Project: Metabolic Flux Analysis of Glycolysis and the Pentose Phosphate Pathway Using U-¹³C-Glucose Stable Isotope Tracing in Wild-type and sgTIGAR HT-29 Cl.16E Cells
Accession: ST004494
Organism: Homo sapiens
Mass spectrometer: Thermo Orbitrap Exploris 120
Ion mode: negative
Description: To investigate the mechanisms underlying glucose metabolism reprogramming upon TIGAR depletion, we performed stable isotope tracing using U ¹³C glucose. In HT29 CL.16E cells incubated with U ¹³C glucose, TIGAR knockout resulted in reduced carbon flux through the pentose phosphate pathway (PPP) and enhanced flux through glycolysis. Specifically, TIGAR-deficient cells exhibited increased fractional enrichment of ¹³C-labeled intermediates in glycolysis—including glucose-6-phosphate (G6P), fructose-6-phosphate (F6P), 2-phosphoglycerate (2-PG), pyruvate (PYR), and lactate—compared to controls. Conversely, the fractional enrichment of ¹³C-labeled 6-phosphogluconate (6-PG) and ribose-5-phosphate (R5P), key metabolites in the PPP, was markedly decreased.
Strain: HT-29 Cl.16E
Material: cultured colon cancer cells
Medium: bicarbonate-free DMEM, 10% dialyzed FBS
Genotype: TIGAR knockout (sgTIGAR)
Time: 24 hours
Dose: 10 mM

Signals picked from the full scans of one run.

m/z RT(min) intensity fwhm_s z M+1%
133.0521 3.52 1.1e6 3 - -
70.9461 3.52 3.1e5 9 - -
84.0455 3.52 4.9e5 4 - -
134.8649 3.53 1.3e6 6 - -
131.0454 3.53 5.2e5 5 - -
838.0056 3.53 4.0e5 3 - -
136.8633 3.53 7.2e5 6 - -
221.9581 3.53 4.3e5 4 - -
223.9552 3.53 2.8e5 4 - -
695.3325 3.53 2.5e5 5 - -
82.9541 3.54 1.5e6 4 - -
112.9856 3.54 1.4e6 11 - -
88.0404 3.54 7.3e5 5 - -
696.6637 3.54 2.3e5 6 - -
160.8424 3.54 1.3e6 1 - -
166.8347 3.54 7.2e5 3 - -
118.9926 3.54 6.1e5 10 - -
318.9798 3.54 3.4e5 11 - -
84.9907 3.54 2.0e5 9 - -
117.0194 3.55 5.9e5 6 - -
73.0295 3.55 4.2e5 8 - -
134.8661 3.55 8.4e5 5 - -
837.3395 3.55 2.8e5 4 - -
162.9824 3.55 2.2e5 12 - -
154.9474 3.55 2.0e5 5 - -
162.8391 3.56 1.5e6 2 - -
148.0526 3.56 1.0e6 1 - -
142.0510 3.56 4.0e5 8 - -
694.6662 3.56 2.0e5 2 - -
146.0459 3.56 1.2e6 1 - -
87.9726 3.56 2.0e5 5 - -
102.0197 3.57 4.3e5 4 1 14
221.0600 3.57 3.6e5 8 - -
126.0310 3.57 3.1e5 9 - -
150.0593 3.57 7.6e5 1 - -
80.9652 3.57 7.4e5 3 - -
198.9543 3.57 4.5e5 5 - -
142.9729 3.57 3.3e5 9 - -
209.1547 3.57 2.9e5 15 - -
160.8420 3.58 2.0e6 4 - -
155.9111 3.58 1.2e6 2 - -
104.0353 3.58 5.6e5 1 - -
276.9316 3.58 5.2e5 4 - -
100.0314 3.58 4.9e5 1 - -
221.0456 3.58 2.9e5 5 - -
72.9431 3.58 2.0e5 9 - -
98.0248 3.58 4.3e5 8 - -
120.0488 3.59 2.0e6 2 - -
82.9541 3.59 1.5e6 3 - -
76.0315 3.59 1.2e6 2 - -
147.0492 3.59 8.8e5 2 - -
271.0394 3.59 7.2e5 5 - -
88.0404 3.59 5.5e5 4 - -
78.9591 3.59 5.5e5 7 - -
86.0521 3.59 5.2e5 2 - -
166.9837 3.59 2.1e5 5 - -
105.0388 3.59 2.0e5 2 - -
114.0561 3.59 1.4e6 5 - -
288.0536 3.59 9.6e5 5 - -
96.9696 3.59 7.7e5 6 - -
168.9894 3.59 7.3e5 17 - -
158.9391 3.59 4.3e5 6 - -
211.0726 3.59 4.0e5 9 - -
102.0382 3.59 2.8e5 3 - -
107.0454 3.59 2.7e5 2 - -
182.8616 3.59 2.6e5 6 - -
193.0264 3.59 2.5e5 5 - -
227.0221 3.59 2.5e5 5 - -
145.0619 3.59 2.4e5 5 - -
290.0497 3.59 2.3e5 5 - -
116.0353 3.60 1.6e6 3 1 13
324.0303 3.60 8.6e5 5 - -
319.0065 3.60 2.8e5 4 - -
100.0404 3.60 2.7e5 9 - -
152.9367 3.60 2.2e5 6 - -
324.0235 3.60 2.2e5 3 - -
164.8379 3.60 9.9e5 2 - -
367.0272 3.60 7.8e5 3 - -
144.8697 3.60 3.6e5 5 - -
135.8948 3.60 1.5e6 3 - -
146.8668 3.60 3.2e5 7 - -
283.0298 3.60 2.9e5 3 - -
519.0960 3.60 2.7e5 3 - -
112.9225 3.61 9.9e5 11 - -
156.9122 3.61 7.5e5 8 - -
201.0710 3.61 3.9e5 12 - -
114.9195 3.61 3.5e5 9 - -
482.1235 3.61 3.2e5 3 - -
447.1622 3.61 3.0e5 2 - -
299.0302 3.61 2.3e5 5 - -
377.1458 3.61 2.1e5 3 - -
157.9082 3.61 1.9e6 5 1 20
132.8864 3.61 1.8e6 5 - -
194.9059 3.61 1.2e6 2 - -
96.9221 3.61 9.6e5 5 - -
483.1193 3.61 7.8e5 3 - -
180.8595 3.61 5.5e5 6 - -
285.0778 3.61 5.5e5 4 - -
177.8600 3.61 4.0e5 5 - -
281.2486 3.61 3.7e5 12 - -
456.1925 3.61 3.7e5 2 - -
257.8192 3.61 3.5e5 1 - -
219.8454 3.61 3.3e5 2 - -
286.1039 3.61 2.1e5 5 - -
170.8294 3.61 2.1e5 3 - -
116.9178 3.61 2.0e5 5 - -
158.8467 3.61 2.0e5 4 - -
166.8366 3.62 1.6e6 3 - -
283.0808 3.62 1.4e6 5 - -
295.0897 3.62 1.4e6 2 1 9
168.8320 3.62 1.2e6 2 - -
266.8039 3.62 1.2e6 4 - -
210.8423 3.62 1.0e6 4 - -
229.0934 3.62 9.9e5 2 - -
150.8867 3.62 6.6e5 5 - -
297.0964 3.62 6.5e5 3 - -
152.8837 3.62 6.5e5 4 - -
212.8394 3.62 5.4e5 4 - -
232.9247 3.62 4.9e5 2 - -
348.1030 3.62 4.4e5 1 - -
178.8588 3.62 4.4e5 5 - -
345.9329 3.62 3.8e5 2 - -
346.9317 3.62 3.5e5 1 - -
253.0929 3.62 3.5e5 4 - -
518.6064 3.62 3.4e5 4 - -
174.8609 3.62 3.2e5 5 - -
292.0796 3.62 3.1e5 2 - -
344.9320 3.62 2.9e5 2 - -
179.8602 3.62 2.7e5 6 - -
191.0197 3.62 2.6e5 5 - -
208.9346 3.62 2.5e5 1 - -
147.0452 3.62 2.1e5 11 - -
268.8009 3.62 2.1e6 4 - -
114.0561 3.62 1.6e6 3 - -
270.7980 3.62 1.5e6 4 - -
247.1041 3.62 9.5e5 5 - -
208.8453 3.62 8.2e5 3 - -
118.0695 3.62 6.4e5 10 - -
272.7950 3.62 5.7e5 3 - -
348.9327 3.62 5.4e5 2 - -
114.9207 3.62 4.6e5 9 - -
221.0461 3.62 4.0e5 2 - -
578.5622 3.62 3.8e5 4 - -
284.7749 3.62 3.7e5 4 - -
200.8062 3.62 3.6e5 3 - -
342.9338 3.62 3.6e5 2 - -
328.7566 3.62 3.6e5 4 - -
221.0472 3.62 3.3e5 1 - -
520.6035 3.62 3.1e5 4 - -
130.0510 3.62 2.7e5 5 - -
198.8090 3.62 2.6e5 2 - -
446.6708 3.62 2.6e5 4 - -
154.8808 3.62 2.6e5 4 - -
202.8033 3.62 2.4e5 2 - -
458.6508 3.62 2.1e5 4 - -
231.8028 3.62 2.0e5 2 - -
82.9541 3.63 1.8e6 2 - -
141.0169 3.63 1.5e6 2 - -
130.0874 3.63 1.3e6 17 1 12
116.0717 3.63 1.0e6 10 - -
132.9002 3.63 9.9e5 4 - -
164.0717 3.63 9.9e5 14 - -
84.9512 3.63 7.5e5 9 - -
502.6325 3.63 5.7e5 3 - -
500.6354 3.63 4.8e5 3 - -
88.0404 3.63 4.5e5 1 - -
134.0473 3.63 4.0e5 15 - -
504.6296 3.63 3.8e5 3 - -
91.0505 3.63 3.8e5 12 - -
444.6739 3.63 3.7e5 3 - -
234.8024 3.63 3.2e5 1 - -
442.6766 3.63 3.2e5 3 - -
204.0707 3.63 3.0e5 2 - -
159.0411 3.63 2.9e5 2 - -
138.8901 3.63 2.8e5 2 - -
516.6093 3.63 2.8e5 4 - -
564.5851 3.63 2.7e5 3 - -
203.0674 3.63 2.6e5 2 - -
808.3998 3.63 2.6e5 3 - -
236.7994 3.63 2.4e5 2 - -
330.7537 3.63 2.4e5 2 - -
462.6451 3.63 2.2e5 3 - -
814.3907 3.63 2.1e5 3 - -
234.7987 3.63 2.1e5 1 - -
592.5390 3.63 2.1e5 3 - -
153.8686 3.63 1.1e6 2 - -
170.8333 3.63 6.8e5 5 - -
283.2643 3.63 6.2e5 9 1 15
560.5911 3.63 5.5e5 3 - -
116.0628 3.63 5.4e5 14 - -
262.1231 3.63 5.2e5 3 - -
201.8020 3.63 4.8e5 3 - -
562.5882 3.63 4.7e5 3 - -
576.5651 3.63 4.2e5 4 - -
172.8300 3.63 3.5e5 4 - -
558.5941 3.63 3.1e5 3 - -
812.3936 3.63 3.0e5 3 - -
460.6478 3.63 3.0e5 3 - -
574.5679 3.63 2.6e5 4 - -
506.6264 3.63 2.2e5 2 - -
78.9189 3.63 2.0e5 6 - -
195.8108 3.64 2.0e6 4 - -
199.8050 3.64 1.6e6 4 - -
155.8656 3.64 8.9e5 3 - -
255.2330 3.64 8.8e5 15 - -
119.0729 3.64 7.7e5 8 - -
326.7596 3.64 4.3e5 4 - -
794.4225 3.64 2.9e5 3 - -
580.5594 3.64 2.6e5 3 - -
98.9491 3.64 2.3e5 2 - -
826.3707 3.64 2.2e5 4 - -
282.7779 3.64 2.0e5 4 - -
796.4195 3.64 2.0e5 3 - -
810.3967 3.64 2.9e5 4 - -
324.7626 3.64 2.4e5 3 - -
636.5208 3.64 2.1e5 3 - -
155.9111 3.64 1.7e6 2 - -
114.0562 3.64 1.4e6 2 1 9
120.0488 3.64 1.0e6 2 - -
116.9286 3.64 9.4e5 5 - -
117.0662 3.64 3.3e5 11 - -
91.0311 3.64 2.7e5 4 - -
153.8686 3.65 9.6e5 2 - -
295.8199 3.65 2.5e5 3 - -
94.9251 3.66 2.1e6 2 - -
116.9286 3.66 1.1e6 2 - -
179.0561 3.66 4.7e5 8 - -
146.8635 3.66 2.5e5 4 - -
201.0255 3.67 1.3e6 4 1 9
190.8593 3.67 2.8e5 3 - -
189.8614 3.67 2.0e5 4 - -
119.9470 3.67 1.4e6 2 - -
285.0015 3.67 1.0e6 4 - -
219.8454 3.67 8.2e5 2 - -
255.8221 3.67 7.9e5 2 - -
257.8191 3.67 7.7e5 2 - -
221.8425 3.67 5.5e5 2 - -
144.8664 3.67 3.4e5 3 - -
259.8161 3.67 2.6e5 2 - -
105.0378 3.68 7.5e5 5 - -
309.9411 3.68 6.3e5 2 - -
311.9382 3.68 4.1e5 2 - -
88.0404 3.68 2.6e5 8 - -
74.0239 3.68 2.0e6 3 - -
146.9660 3.68 1.2e6 2 - -
167.0657 3.68 4.8e5 7 - -
121.9440 3.69 5.1e5 2 - -
116.9725 3.69 7.1e5 2 - -
89.0429 3.69 1.4e6 2 - -
85.0043 3.69 7.1e5 11 - -
305.0231 3.70 3.0e5 2 - -
252.0668 3.70 2.1e5 4 - -
114.0561 3.70 1.2e6 1 - -
149.0551 3.70 1.2e6 1 - -
90.0188 3.70 7.0e5 1 - -
436.0717 3.70 4.1e5 2 - -
221.0600 3.70 3.9e5 2 - -
118.9696 3.70 2.7e5 3 - -
143.9914 3.70 2.5e5 2 - -
221.0472 3.70 2.5e5 2 - -
377.1458 3.71 1.3e6 2 - -
156.9908 3.71 1.1e6 1 - -
221.0585 3.71 3.1e5 2 - -
253.1446 3.71 2.7e5 2 - -
223.0201 3.71 2.6e5 2 - -
565.2292 3.71 2.5e5 5 - -
108.9020 3.71 2.3e5 2 - -
377.1388 3.71 2.2e5 2 - -
372.1290 3.71 1.6e6 2 1 11
116.0717 3.71 8.9e5 1 - -
154.0623 3.71 8.8e5 2 - -
87.0272 3.71 7.4e5 2 - -
217.0030 3.71 6.2e5 12 - -
372.1221 3.71 2.8e5 2 - -
312.9266 3.71 2.4e5 2 - -
72.9931 3.71 2.2e5 3 - -
367.1053 3.71 2.1e5 1 - -
112.9856 3.72 1.6e6 3 - -
201.0255 3.72 1.5e6 8 - -
389.0853 3.72 1.1e6 1 - -
114.0561 3.72 1.1e6 2 - -
394.1019 3.72 8.9e5 1 - -
76.0396 3.72 8.4e5 2 - -
75.0088 3.72 7.6e5 1 - -
184.0729 3.72 5.6e5 2 - -
316.1214 3.72 4.8e5 2 - -
248.0719 3.72 4.7e5 2 - -
407.0956 3.72 4.6e5 1 - -
581.1891 3.72 4.1e5 1 - -
118.9926 3.72 4.0e5 5 - -
412.1126 3.72 3.4e5 1 - -
83.0251 3.72 3.0e5 2 - -
160.0615 3.72 2.4e5 2 - -
455.1630 3.72 1.4e6 1 - -
100.0306 3.72 9.5e5 3 - -
179.0561 3.72 9.4e5 4 - -
333.0776 3.72 7.1e5 1 - -
286.1038 3.72 7.0e5 1 - -
278.1180 3.72 6.2e5 1 - -
304.1345 3.72 4.9e5 1 - -
131.0445 3.72 4.6e5 2 - -
117.0379 3.72 3.8e5 3 - -
275.1080 3.72 3.7e5 1 - -
211.0727 3.72 3.6e5 2 - -
73.0206 3.72 3.3e5 3 - -
119.0350 3.72 3.1e5 3 - -
302.0637 3.72 3.0e5 1 - -
103.0222 3.72 3.0e5 3 - -
361.1349 3.72 2.6e5 2 - -
149.0551 3.73 1.9e6 2 - -
90.0188 3.73 1.4e6 2 - -
269.0794 3.73 8.7e5 2 - -
371.1598 3.73 6.7e5 2 - -
71.0139 3.73 6.2e5 3 - -
113.0245 3.73 4.7e5 2 - -
101.0244 3.73 4.2e5 3 - -
102.0463 3.73 3.7e5 3 - -
85.0295 3.73 3.6e5 3 - -
77.0154 3.73 2.9e5 1 - -
74.9998 3.73 2.3e5 3 - -
104.0345 3.73 2.1e5 2 - -
161.0456 3.73 2.1e5 5 - -
572.8601 3.73 2.0e5 4 - -
132.9464 3.73 7.6e5 2 - -
183.0606 3.73 3.1e5 2 - -
353.1491 3.73 2.3e5 1 - -
136.0518 3.73 1.3e6 2 - -
158.9890 3.73 8.4e5 1 - -
112.0517 3.73 3.8e5 17 - -
242.0969 3.73 2.2e5 1 - -
229.0935 3.73 2.1e5 1 - -
172.0010 3.74 3.2e5 2 - -
158.9976 3.75 5.3e5 3 - -
116.0717 3.76 7.9e5 8 - -
156.0059 3.78 1.0e6 1 - -
142.9752 3.78 3.2e5 3 - -
328.9005 3.78 1.5e6 6 - -
152.9959 3.78 1.1e6 2 1 9
71.8755 3.78 6.2e5 2 - -
435.9514 3.78 4.2e5 10 - -
156.0060 3.79 9.7e5 1 - -
134.9434 3.79 8.1e5 6 - -
338.9690 3.79 6.2e5 11 - -
239.9973 3.79 2.0e5 9 - -
352.9298 3.80 3.7e5 3 - -
410.9097 3.80 2.5e5 6 - -
132.9464 3.80 1.9e6 4 - -
980.7416 3.80 1.1e6 6 1 29
818.7854 3.80 4.2e5 6 1 26
257.9694 3.80 3.1e5 4 - -
533.9283 3.80 2.8e5 9 - -
426.8773 3.81 1.2e6 5 1 10
355.9462 3.81 1.1e6 6 - -
622.8314 3.81 7.5e5 6 - -
916.7622 3.81 3.4e5 5 - -
606.8635 3.81 3.4e5 5 - -
886.7620 3.81 3.1e5 7 - -
729.8825 3.81 2.9e5 8 - -
720.8084 3.81 5.5e5 6 1 36
918.7602 3.81 3.7e5 5 - -
1042.7802 3.81 2.4e5 3 - -
355.9194 3.81 2.3e5 9 - -
942.8049 3.82 1.9e6 5 - -
356.9411 3.82 9.8e5 5 1 14
230.9234 3.82 5.5e5 6 - -
159.9923 3.82 4.1e5 5 - -
396.9794 3.82 2.8e5 8 - -
827.8595 3.82 2.5e5 4 - -
1016.7365 3.82 2.1e5 6 - -
534.8835 3.82 2.0e5 6 - -
71.8755 3.82 9.6e5 2 - -
828.8541 3.82 4.2e5 8 - -
338.9290 3.82 3.5e5 6 - -
632.8601 3.82 2.7e5 5 - -
784.7881 3.83 1.8e6 7 1 21
728.8790 3.83 1.3e6 9 - -
310.9344 3.83 9.6e5 7 - -
330.8979 3.83 8.5e5 6 - -
624.8289 3.83 5.8e5 6 - -
132.9464 3.83 1.9e6 2 - -
532.9250 3.83 1.8e6 9 - -
650.8715 3.83 1.4e6 5 1 23
882.7648 3.83 1.4e6 7 1 23
748.8491 3.83 1.3e6 5 1 18
846.8263 3.83 1.2e6 5 1 17
156.0059 3.83 1.2e6 1 1 7
1038.7833 3.83 1.2e6 4 1 31
552.8943 3.83 1.1e6 5 1 15
524.8544 3.83 7.1e5 6 - -
590.8319 3.83 6.4e5 8 1 17
82.7619 3.83 5.4e5 5 - -
201.0710 3.83 4.6e5 7 - -
926.8317 3.83 4.3e5 2 - -
72.0975 3.83 3.9e5 5 - -
690.8075 3.83 2.9e5 4 - -
82.9839 3.83 2.6e5 5 - -
312.9325 3.83 2.5e5 7 - -
356.9475 3.83 2.2e5 5 - -
202.0788 3.83 1.9e6 7 1 16
588.8340 3.83 1.4e6 8 - -
